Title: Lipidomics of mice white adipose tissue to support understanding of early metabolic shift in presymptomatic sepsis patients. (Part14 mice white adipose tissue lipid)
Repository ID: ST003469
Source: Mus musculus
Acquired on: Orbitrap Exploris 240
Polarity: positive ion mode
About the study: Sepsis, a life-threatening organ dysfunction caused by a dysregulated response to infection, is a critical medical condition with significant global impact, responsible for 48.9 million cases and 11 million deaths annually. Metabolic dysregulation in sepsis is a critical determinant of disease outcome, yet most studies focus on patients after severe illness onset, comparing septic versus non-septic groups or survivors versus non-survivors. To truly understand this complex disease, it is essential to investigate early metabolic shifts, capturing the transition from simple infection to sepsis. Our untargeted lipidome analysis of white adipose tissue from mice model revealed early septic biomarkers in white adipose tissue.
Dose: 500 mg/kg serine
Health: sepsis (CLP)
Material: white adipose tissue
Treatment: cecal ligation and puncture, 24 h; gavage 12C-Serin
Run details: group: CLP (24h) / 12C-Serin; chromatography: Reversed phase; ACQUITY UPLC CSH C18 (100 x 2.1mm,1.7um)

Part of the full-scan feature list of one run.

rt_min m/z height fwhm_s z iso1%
2.84 455.334 4.3e5 5 1 27
2.84 450.379 2.0e5 5 1 26
2.85 415.342 4.4e5 5 1 33
2.87 614.142 2.4e5 3 1 57
2.94 227.022 2.3e6 5 - -
2.95 643.210 2.6e6 5 1 55
2.95 285.009 2.2e6 5 - -
2.95 227.450 2.0e6 5 - -
2.96 429.088 2.7e6 5 - -
2.96 248.059 2.6e6 3 - -
2.96 207.033 2.3e6 5 - -
2.96 375.095 2.1e6 3 - -
2.96 359.028 2.0e6 4 - -
2.96 281.052 1.5e6 7 - -
3.00 577.125 6.7e5 3 - -
3.03 312.363 1.8e6 4 1 18
3.03 224.128 7.2e5 11 - -
3.03 767.156 2.7e5 4 - -
3.04 742.637 9.2e5 3 - -
3.04 766.158 3.3e5 3 - -
3.04 598.117 2.6e5 4 - -
3.04 801.576 2.4e5 3 - -
3.04 705.194 2.0e5 4 - -
3.06 763.566 2.6e6 3 1 52
3.06 443.268 2.3e6 4 1 24
3.06 746.596 2.0e6 3 - -
3.06 515.328 1.7e6 3 1 37
3.06 616.141 1.2e6 5 - -
3.06 588.418 1.2e6 5 1 39
3.06 762.569 6.9e5 3 - -
3.06 511.255 3.9e5 3 - -
3.06 573.226 3.9e5 3 - -
3.06 537.310 3.6e5 3 - -
3.06 1113.889 2.2e5 2 - -
3.06 681.494 2.1e5 3 - -
3.07 614.141 2.7e6 5 - -
3.07 214.918 1.3e6 3 - -
3.07 411.243 6.8e5 5 1 27
3.07 255.944 6.0e5 4 - -
3.07 232.928 5.4e5 3 - -
